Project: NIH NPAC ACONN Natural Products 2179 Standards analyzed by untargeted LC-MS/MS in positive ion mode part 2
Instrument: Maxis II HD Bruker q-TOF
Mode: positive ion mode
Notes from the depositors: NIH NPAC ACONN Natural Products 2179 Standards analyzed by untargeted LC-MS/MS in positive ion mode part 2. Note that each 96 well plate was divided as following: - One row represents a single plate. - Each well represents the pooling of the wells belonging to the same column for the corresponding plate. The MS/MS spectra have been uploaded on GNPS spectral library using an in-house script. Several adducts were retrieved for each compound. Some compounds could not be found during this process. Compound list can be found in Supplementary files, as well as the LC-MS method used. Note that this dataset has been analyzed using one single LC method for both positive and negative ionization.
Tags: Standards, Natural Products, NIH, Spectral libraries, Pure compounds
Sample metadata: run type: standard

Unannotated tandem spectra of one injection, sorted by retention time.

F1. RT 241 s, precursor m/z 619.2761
203.072 100%, 299.165 80%, 327.161 67%, 175.076 64%, 281.155 57%, 299.201 36%, 185.060 34%, 271.166 34%, 309.146 28%, 281.190 28%, 79.022 27%, 147.080 25%, 253.161 22%, 328.165 21%, 197.134 20%, 245.081 20%, 345.171 19%, 211.113 18%, 95.086 18%, 215.108 18%, 263.141 18%, 300.172 17%

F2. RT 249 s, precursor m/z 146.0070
95.008 100%, 95.997 32%, 86.003 31%, 86.994 22%, 117.056 17%, 92.946 16%, 78.009 13%, 100.943 13%, 70.957 13%, 85.950 12%, 116.007 12%, 106.978 9%, 88.969 9%, 90.947 9%, 72.936 9%, 104.008 9%, 108.946 8%, 70.942 8%, 126.963 7%, 134.918 7%

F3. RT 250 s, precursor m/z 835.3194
105.033 100%, 311.165 88%, 293.153 51%, 265.159 43%, 353.175 32%, 283.169 29%, 237.130 21%, 312.168 20%, 371.187 20%, 493.218 19%, 535.234 18%, 223.112 14%, 294.152 12%, 329.170 12%, 413.200 12%, 475.213 12%, 255.140 11%, 209.096 10%, 215.068 10%, 209.131 10%, 213.128 9%, 275.143 9%

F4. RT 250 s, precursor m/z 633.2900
281.156 100%, 299.161 90%, 327.161 78%, 175.075 75%, 203.074 68%, 147.083 62%, 83.046 50%, 309.154 46%, 123.084 34%, 247.204 33%, 287.128 32%, 387.186 32%, 243.101 31%, 165.102 30%, 197.098 30%, 289.182 30%, 203.104 29%, 360.163 29%, 87.036 27%, 183.118 27%, 204.075 25%, 282.155 25%

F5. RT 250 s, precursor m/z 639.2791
105.033 100%, 277.157 87%, 295.174 80%, 159.084 74%, 161.098 44%, 173.101 34%, 314.188 27%, 169.072 25%, 199.114 24%, 133.102 23%, 157.104 23%, 186.087 22%, 477.229 21%, 220.123 21%, 143.085 21%, 210.101 20%, 283.268 20%, 283.163 20%, 253.124 20%, 156.085 20%, 239.105 19%, 181.102 19%

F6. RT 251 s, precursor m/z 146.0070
86.992 100%, 104.013 94%, 95.998 73%, 77.990 48%, 95.009 47%, 90.947 32%, 86.002 30%, 91.947 30%, 134.917 26%, 71.929 23%, 117.122 19%, 92.950 18%, 91.086 18%, 88.964 18%, 104.925 18%, 74.965 16%, 135.926 15%, 86.878 14%, 118.977 14%, 70.959 14%, 87.928 12%, 131.909 10%

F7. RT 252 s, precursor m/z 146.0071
104.015 100%, 95.009 89%, 86.993 48%, 96.000 41%, 78.990 29%, 96.025 26%, 116.995 25%, 126.987 21%, 71.939 21%, 77.988 19%, 70.059 18%, 125.981 17%, 86.005 17%, 86.964 16%, 100.115 14%, 98.046 13%, 121.905 12%, 117.907 12%, 79.023 9%, 125.960 9%, 134.920 7%

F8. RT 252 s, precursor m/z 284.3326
284.330 100%, 105.036 20%, 106.044 9%, 254.177 6%, 172.953 6%, 144.061 5%, 273.066 5%, 162.975 4%, 134.960 4%, 71.084 4%, 155.889 4%, 152.947 4%, 173.950 3%, 78.010 2%, 270.980 2%

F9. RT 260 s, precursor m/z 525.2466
425.194 100%, 365.174 83%, 525.247 44%, 426.200 39%, 397.203 29%, 465.230 19%, 237.125 16%, 129.054 12%, 366.180 10%, 295.122 9%, 199.111 8%, 143.092 8%, 195.117 8%, 173.095 6%, 311.164 6%, 265.154 6%, 197.128 6%, 255.169 5%, 312.159 5%, 241.125 5%, 223.151 5%, 153.021 5%

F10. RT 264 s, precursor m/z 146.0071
95.010 100%, 99.006 100%, 104.013 79%, 77.985 62%, 86.001 54%, 92.977 50%, 116.963 48%, 86.993 40%, 78.013 40%, 104.909 37%, 123.954 27%

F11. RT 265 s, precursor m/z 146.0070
104.013 100%, 86.993 80%, 86.000 78%, 77.992 69%, 115.984 48%, 87.906 36%, 94.979 33%, 95.008 32%, 107.950 30%, 137.928 27%, 99.949 24%, 121.968 19%

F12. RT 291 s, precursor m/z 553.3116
363.173 100%, 251.046 80%, 419.235 71%, 307.110 55%, 475.296 32%, 252.051 13%, 420.233 13%, 364.177 11%, 476.303 9%, 308.114 8%, 175.016 7%, 79.019 6%, 147.117 5%, 91.055 4%, 355.078 4%, 223.065 3%, 225.044 3%

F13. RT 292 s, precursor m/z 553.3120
251.047 100%, 363.174 74%, 419.236 47%, 307.112 43%, 475.302 29%, 420.237 15%, 252.048 8%, 364.173 7%, 225.044 7%, 79.020 4%, 363.122 3%

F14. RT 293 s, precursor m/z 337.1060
337.104 100%, 219.096 16%, 308.864 12%, 130.996 12%, 204.890 11%, 240.272 11%, 124.038 11%, 214.877 11%, 232.889 11%, 145.926 11%, 290.900 7%, 230.078 6%, 235.004 6%, 294.104 5%, 195.003 5%, 313.866 5%

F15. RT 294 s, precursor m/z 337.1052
337.108 100%, 211.891 18%, 296.340 18%, 230.862 16%, 95.088 12%, 198.951 11%, 291.885 11%, 93.953 10%, 268.233 10%, 155.987 9%, 226.156 9%, 154.967 9%, 244.885 8%, 79.012 7%, 136.986 7%, 252.903 7%, 308.907 6%, 156.948 5%

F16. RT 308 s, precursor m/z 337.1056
337.106 100%, 204.894 26%, 152.951 25%, 308.903 17%, 154.969 16%, 322.253 14%, 101.004 14%, 263.257 13%, 203.024 13%, 296.337 10%, 214.877 10%, 164.960 10%, 272.840 8%, 172.957 7%, 209.900 6%, 231.853 5%

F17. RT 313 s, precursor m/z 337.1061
337.103 100%, 130.998 9%, 218.890 8%, 133.040 7%, 159.058 7%, 308.902 7%, 100.077 6%, 160.943 6%, 155.970 6%, 139.104 6%, 271.018 6%, 223.094 4%, 280.113 4%, 182.944 3%

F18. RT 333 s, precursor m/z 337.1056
337.102 100%, 119.054 13%, 232.021 12%, 200.857 12%, 279.110 11%, 196.983 11%, 160.996 10%, 149.131 10%, 187.102 8%, 180.949 8%, 188.988 8%, 81.015 7%, 221.055 7%, 183.174 6%, 133.959 6%, 276.980 5%, 180.992 4%, 170.962 4%, 192.876 4%

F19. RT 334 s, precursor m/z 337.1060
170.962 100%, 154.967 91%, 229.007 54%, 152.923 46%, 72.082 41%, 291.198 36%, 182.914 34%, 239.983 34%, 283.129 34%, 165.985 33%, 303.312 32%, 177.092 31%, 129.983 31%, 169.011 29%, 97.100 27%, 128.105 27%, 131.002 25%, 135.056 24%, 198.958 22%, 174.989 19%, 126.089 16%

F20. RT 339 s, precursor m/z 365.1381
365.135 100%, 300.878 14%, 318.891 9%, 155.952 8%, 121.101 7%, 121.063 6%, 135.002 6%, 277.880 5%, 131.002 5%, 174.016 4%, 244.102 4%, 207.075 4%, 123.966 4%, 290.894 4%, 289.076 4%, 270.032 3%, 301.869 3%, 342.014 3%, 108.905 3%, 272.881 3%, 305.085 3%, 269.873 3%

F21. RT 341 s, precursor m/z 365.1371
365.138 100%, 300.878 15%, 243.093 11%, 352.228 7%, 209.838 6%, 152.952 5%, 324.365 5%, 147.092 5%, 342.010 5%, 254.874 5%, 161.017 4%, 169.939 4%, 301.880 4%, 162.092 4%, 154.949 4%, 306.966 4%, 109.100 4%, 170.965 4%, 172.958 4%, 320.145 4%, 162.996 3%, 123.044 3%

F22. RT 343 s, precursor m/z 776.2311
355.071 100%, 299.062 99%, 225.044 79%, 371.101 72%, 285.011 70%, 359.030 51%, 91.058 43%, 223.063 41%, 429.090 30%, 167.056 30%, 445.122 26%, 356.072 26%, 300.061 24%, 73.047 21%, 149.045 15%, 226.045 14%, 372.104 14%, 297.084 13%, 286.013 13%, 281.052 12%, 301.061 11%, 430.089 11%

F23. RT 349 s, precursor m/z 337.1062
337.106 100%, 72.079 16%, 180.949 15%, 281.097 14%, 73.082 14%, 181.084 13%, 263.864 13%, 140.950 12%, 94.040 11%, 170.963 11%, 110.096 10%, 290.900 10%, 221.108 10%, 81.064 9%, 255.130 9%, 111.981 8%, 191.000 8%, 264.145 8%, 158.093 7%, 212.954 7%, 164.963 7%, 198.959 7%

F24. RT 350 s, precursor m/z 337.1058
337.108 100%, 152.955 28%, 155.987 23%, 198.958 18%, 95.049 12%, 183.123 10%, 204.891 10%, 179.979 9%, 299.878 9%, 276.954 9%, 153.997 9%, 154.947 8%, 230.871 8%, 249.148 8%, 170.964 7%, 258.956 6%, 292.199 6%, 182.987 5%, 212.953 5%

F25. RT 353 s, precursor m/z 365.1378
365.135 100%, 300.871 14%, 154.946 12%, 301.878 11%, 282.861 11%, 243.099 6%, 281.159 6%, 178.874 6%, 311.975 6%, 95.086 6%, 347.184 6%, 195.070 5%, 139.924 5%, 152.956 5%, 305.135 4%, 145.923 4%, 105.036 4%, 309.902 4%, 294.888 4%, 167.937 4%, 155.958 3%, 290.897 3%

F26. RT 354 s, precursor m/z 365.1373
365.134 100%, 300.880 44%, 282.872 21%, 342.014 12%, 154.951 12%, 290.888 11%, 110.069 10%, 304.872 10%, 320.146 8%, 274.878 8%, 234.069 8%, 155.954 7%, 256.954 7%, 267.729 6%, 242.872 5%, 293.284 5%, 311.972 5%, 232.853 5%, 243.061 5%, 207.072 5%, 157.937 5%, 158.936 5%

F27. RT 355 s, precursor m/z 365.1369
365.137 100%, 300.873 11%, 160.952 11%, 187.943 6%, 296.906 5%, 234.968 5%, 178.138 5%, 272.885 5%, 155.962 4%, 157.958 4%, 294.975 3%, 355.002 3%, 283.128 3%, 250.855 3%, 168.946 3%, 212.861 3%, 283.983 3%, 301.882 3%, 95.083 3%, 227.853 2%, 149.889 2%, 197.970 2%

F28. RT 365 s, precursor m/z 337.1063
337.106 100%, 79.020 28%, 191.003 19%, 180.956 17%, 152.952 15%, 132.935 13%, 132.984 12%, 163.984 12%, 195.980 10%, 140.953 10%, 168.936 10%, 269.137 8%, 165.073 8%, 236.127 8%, 171.085 7%, 288.876 7%, 172.952 6%, 156.951 4%

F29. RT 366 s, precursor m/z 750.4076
709.385 100%, 710.385 36%, 711.380 30%, 693.352 13%, 695.358 4%, 712.390 3%, 694.353 3%, 387.214 3%

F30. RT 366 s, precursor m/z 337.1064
337.111 100%, 155.992 19%, 276.990 15%, 133.002 9%, 162.942 9%, 125.057 8%, 218.967 8%, 302.127 7%, 251.091 7%, 269.849 7%, 154.959 6%, 113.055 6%, 216.962 6%, 309.025 5%, 292.076 5%

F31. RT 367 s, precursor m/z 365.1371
365.138 100%, 300.878 21%, 343.020 8%, 327.004 5%, 105.032 5%, 150.997 5%, 228.843 5%, 215.886 4%, 159.940 4%, 286.316 4%, 152.951 4%, 282.870 4%, 189.867 4%, 157.959 3%, 237.981 3%, 272.876 3%, 352.997 3%, 283.982 3%, 283.870 3%, 145.028 3%, 212.879 3%, 342.008 3%

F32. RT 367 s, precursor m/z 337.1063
337.105 100%, 154.968 20%, 180.947 11%, 276.991 11%, 200.954 9%, 184.892 9%, 171.000 7%, 239.054 6%, 152.942 6%, 170.960 6%, 159.019 5%, 305.095 4%, 292.994 4%, 228.019 4%, 272.019 3%

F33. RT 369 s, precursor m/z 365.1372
365.135 100%, 282.869 14%, 300.881 11%, 243.105 8%, 272.877 7%, 294.898 6%, 304.878 5%, 296.860 5%, 311.974 5%, 105.041 5%, 254.901 4%, 154.955 4%, 239.113 4%, 169.975 4%, 207.096 4%, 296.045 3%, 108.921 3%, 139.924 3%, 226.877 3%, 236.998 3%, 249.970 3%, 209.006 3%

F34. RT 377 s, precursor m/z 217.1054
217.107 100%, 181.969 13%, 159.976 10%, 170.995 9%, 171.949 8%, 167.078 6%

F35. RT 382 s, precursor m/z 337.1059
337.109 100%, 185.018 17%, 155.055 16%, 95.091 14%, 268.270 12%, 129.993 11%, 182.997 9%, 156.986 9%, 219.101 8%, 205.052 7%, 180.941 7%, 194.003 7%, 267.999 7%, 160.977 7%, 203.043 6%, 316.989 6%, 218.957 4%

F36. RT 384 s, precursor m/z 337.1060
337.106 100%, 152.952 17%, 155.992 15%, 170.993 12%, 167.139 9%, 139.925 8%, 153.953 8%, 223.088 7%, 210.860 6%, 144.006 6%, 276.986 4%, 182.982 4%, 198.950 3%, 177.077 3%

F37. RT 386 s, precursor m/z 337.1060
337.103 100%, 152.950 16%, 154.969 12%, 164.962 11%, 122.939 11%, 184.974 10%, 276.983 9%, 232.995 8%, 212.952 8%, 83.085 7%, 155.985 7%, 292.300 6%, 134.974 6%, 134.017 6%, 258.920 5%, 184.889 4%

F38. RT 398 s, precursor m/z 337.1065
337.103 100%, 201.050 11%, 79.055 10%, 167.969 10%, 132.986 10%, 321.029 9%, 137.925 9%, 154.948 8%, 124.044 7%, 290.854 7%, 296.328 7%, 212.953 7%, 178.918 6%, 239.173 6%, 152.957 5%, 162.946 5%, 258.934 4%, 120.082 4%, 170.960 3%

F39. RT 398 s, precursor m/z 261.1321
261.131 100%, 154.947 15%, 105.044 15%, 156.961 15%, 172.959 13%, 79.020 11%, 170.984 11%, 140.935 9%, 132.044 9%, 139.860 8%, 121.065 8%, 152.987 7%, 157.068 7%, 147.033 7%, 228.896 7%, 189.005 6%, 129.072 6%, 194.009 5%, 233.906 5%, 216.062 5%, 116.970 5%, 128.085 5%

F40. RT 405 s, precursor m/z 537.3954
537.394 100%, 282.282 19%, 299.308 7%, 371.170 6%, 281.299 6%, 283.286 5%, 281.071 4%, 347.176 3%, 281.101 3%, 235.871 3%, 254.255 3%, 107.090 3%, 106.954 2%, 181.019 2%, 489.800 2%, 452.172 2%, 169.050 2%, 275.791 2%, 490.824 2%, 394.447 2%, 491.067 2%, 441.220 2%

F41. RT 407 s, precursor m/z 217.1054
217.103 100%, 153.934 14%, 80.950 10%, 188.089 10%, 98.895 9%, 195.004 8%, 136.955 8%, 156.986 7%, 144.996 7%, 135.923 6%, 148.976 4%

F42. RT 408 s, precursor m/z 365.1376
365.140 100%, 326.996 17%, 243.095 8%, 228.858 6%, 243.135 6%, 88.109 6%, 170.031 5%, 92.970 5%, 208.095 5%, 105.036 5%, 244.062 4%, 324.365 4%, 263.888 4%, 220.987 4%, 209.996 4%, 342.952 4%, 242.910 3%, 311.962 2%

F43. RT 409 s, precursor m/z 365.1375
365.140 100%, 243.103 12%, 250.946 8%, 283.995 7%, 342.844 7%, 311.976 7%, 282.998 7%, 76.927 5%, 331.124 4%, 312.984 4%, 327.021 4%, 353.052 4%, 296.999 4%, 336.997 4%, 348.188 3%, 342.009 3%, 347.178 3%, 323.952 2%, 296.866 2%

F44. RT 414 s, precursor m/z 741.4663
663.457 100%, 495.268 93%, 607.396 64%, 439.206 52%, 551.329 49%, 383.142 37%, 664.462 32%, 608.398 20%, 496.273 16%, 327.080 16%, 440.208 13%, 552.334 13%, 384.143 8%, 307.112 4%, 251.046 4%, 328.078 4%, 665.465 4%, 685.440 4%, 609.407 3%

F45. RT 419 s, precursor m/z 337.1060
337.104 100%, 269.039 10%, 170.966 8%, 221.110 8%, 213.008 8%, 128.145 7%, 154.946 7%, 152.981 7%, 71.020 7%, 153.989 5%, 214.972 5%, 152.960 4%

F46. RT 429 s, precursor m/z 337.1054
337.102 100%, 212.961 14%, 198.961 12%, 254.913 11%, 208.849 10%, 132.991 9%, 296.342 9%, 268.958 8%, 165.167 7%, 101.907 7%, 240.148 5%, 138.938 4%

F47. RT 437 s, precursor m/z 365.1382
365.135 100%, 154.939 12%, 327.005 10%, 311.977 9%, 151.888 8%, 90.976 8%, 243.100 6%, 249.978 6%, 324.342 5%, 245.866 4%, 231.093 4%, 229.086 4%, 336.116 3%

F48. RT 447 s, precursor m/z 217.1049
217.106 100%, 80.935 10%, 181.002 5%

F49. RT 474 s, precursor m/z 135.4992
86.993 100%, 95.009 68%, 95.998 60%, 104.014 36%, 90.947 34%, 86.003 29%, 77.987 26%, 72.935 16%, 108.957 16%, 102.949 12%, 86.118 8%, 125.011 7%, 105.920 7%, 100.943 7%, 107.952 6%, 87.906 6%, 87.120 5%, 88.910 5%, 106.983 5%, 116.005 5%, 116.908 4%, 76.995 4%

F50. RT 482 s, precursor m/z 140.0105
97.006 100%, 99.003 84%, 124.964 64%, 78.995 24%, 104.962 17%, 117.016 13%, 122.958 12%, 125.975 12%, 107.929 8%, 79.020 8%, 109.959 7%, 118.015 7%, 96.967 7%, 135.021 7%, 115.010 7%, 80.994 6%, 78.961 6%, 127.952 6%, 88.989 6%, 118.984 5%, 125.949 5%, 110.010 5%

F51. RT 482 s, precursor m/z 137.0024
95.008 100%, 95.998 78%, 86.992 64%, 104.014 46%, 77.987 21%, 86.002 13%, 116.006 12%, 125.013 8%, 87.991 8%, 97.002 6%, 76.999 6%, 116.997 4%, 87.928 4%, 90.948 4%, 134.921 3%, 100.939 3%

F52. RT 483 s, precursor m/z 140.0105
99.004 100%, 97.008 87%, 78.997 70%, 124.965 37%, 117.014 20%, 88.993 17%, 122.986 10%, 122.967 9%, 104.958 7%, 108.959 7%, 116.992 7%, 125.001 7%, 120.938 7%, 120.021 6%, 108.989 6%, 110.983 6%, 107.964 6%, 133.022 6%, 126.995 5%, 80.982 5%, 91.910 5%, 109.972 5%

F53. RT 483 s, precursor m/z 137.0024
95.009 100%, 86.993 87%, 95.998 82%, 104.014 49%, 86.003 29%, 77.988 24%, 87.996 18%, 116.006 12%, 125.010 11%, 97.002 10%, 87.932 6%, 79.022 6%, 74.976 5%, 118.002 4%, 99.004 4%, 102.952 3%, 90.030 3%

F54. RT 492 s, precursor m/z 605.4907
545.489 100%, 170.957 100%, 152.947 64%, 545.993 20%, 173.944 18%, 575.482 17%, 188.968 17%, 155.933 15%, 566.480 14%, 247.934 12%, 536.484 11%, 321.937 10%, 546.487 10%, 489.479 8%, 137.925 8%, 123.990 8%, 453.955 8%, 168.964 7%, 565.968 7%, 172.957 6%, 150.951 5%, 175.985 5%

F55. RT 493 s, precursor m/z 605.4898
170.958 100%, 545.488 66%, 152.946 54%, 155.933 21%, 545.990 17%, 575.490 14%, 188.967 13%, 566.487 10%, 489.485 9%, 565.968 8%, 575.997 8%, 546.488 7%, 137.923 7%, 247.928 7%, 566.974 5%, 546.981 5%, 536.474 5%, 172.953 4%, 453.946 4%, 245.929 4%, 95.010 4%, 544.493 4%

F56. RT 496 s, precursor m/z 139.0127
97.008 100%, 78.996 46%, 122.969 13%, 99.004 11%, 108.991 10%, 79.023 10%, 88.991 8%, 95.999 7%, 118.016 6%, 108.969 5%, 115.022 5%, 103.914 4%, 121.978 4%, 76.964 4%, 104.959 4%, 125.957 4%, 124.962 3%, 86.005 3%, 126.997 3%, 87.990 3%

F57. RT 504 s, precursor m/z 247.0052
159.007 100%, 186.927 82%, 187.002 67%, 143.983 61%, 143.012 48%, 168.991 37%, 171.906 32%, 125.002 30%, 189.918 25%, 168.917 24%, 140.995 22%, 204.935 13%, 90.902 13%, 153.895 12%, 185.007 7%, 142.973 7%, 125.976 7%, 188.004 5%, 187.962 5%, 138.999 5%, 126.928 5%, 130.969 4%

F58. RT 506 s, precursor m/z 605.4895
170.958 100%, 545.489 100%, 152.949 53%, 155.934 25%, 545.993 21%, 188.965 20%, 575.490 16%, 123.992 12%, 536.489 12%, 321.930 11%, 575.999 11%, 137.923 9%, 173.944 8%, 247.934 8%, 171.956 7%, 566.464 7%, 565.961 6%, 150.952 6%, 545.429 6%, 489.474 5%, 168.961 5%, 319.931 5%

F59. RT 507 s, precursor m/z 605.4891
170.957 100%, 545.491 88%, 152.947 58%, 575.491 27%, 155.934 26%, 545.991 14%, 546.495 14%, 188.970 13%, 247.934 13%, 565.961 13%, 137.924 12%, 566.480 11%, 123.992 7%, 489.480 7%, 171.957 7%, 168.969 7%, 185.952 6%, 536.493 6%, 544.487 6%, 150.948 6%, 173.943 5%, 555.509 5%

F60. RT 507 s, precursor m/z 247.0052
159.008 100%, 187.002 96%, 186.928 80%, 143.013 54%, 168.993 50%, 143.983 43%, 171.905 40%, 140.996 25%, 125.002 25%, 168.918 22%, 153.895 17%, 90.902 15%, 189.915 13%, 204.940 9%, 157.011 8%, 126.929 8%, 108.915 7%, 153.936 7%, 123.007 7%, 97.008 6%, 188.002 6%, 166.999 5%

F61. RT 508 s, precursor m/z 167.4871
134.956 100%, 100.002 84%, 101.998 62%, 134.921 52%, 97.009 46%, 152.968 32%, 108.017 26%, 101.000 25%, 90.948 25%, 88.009 24%, 138.991 21%, 109.006 21%, 111.002 20%, 138.018 18%, 152.932 18%, 123.993 15%, 136.952 15%, 72.938 15%, 114.988 14%, 108.957 14%, 138.967 13%, 119.934 13%
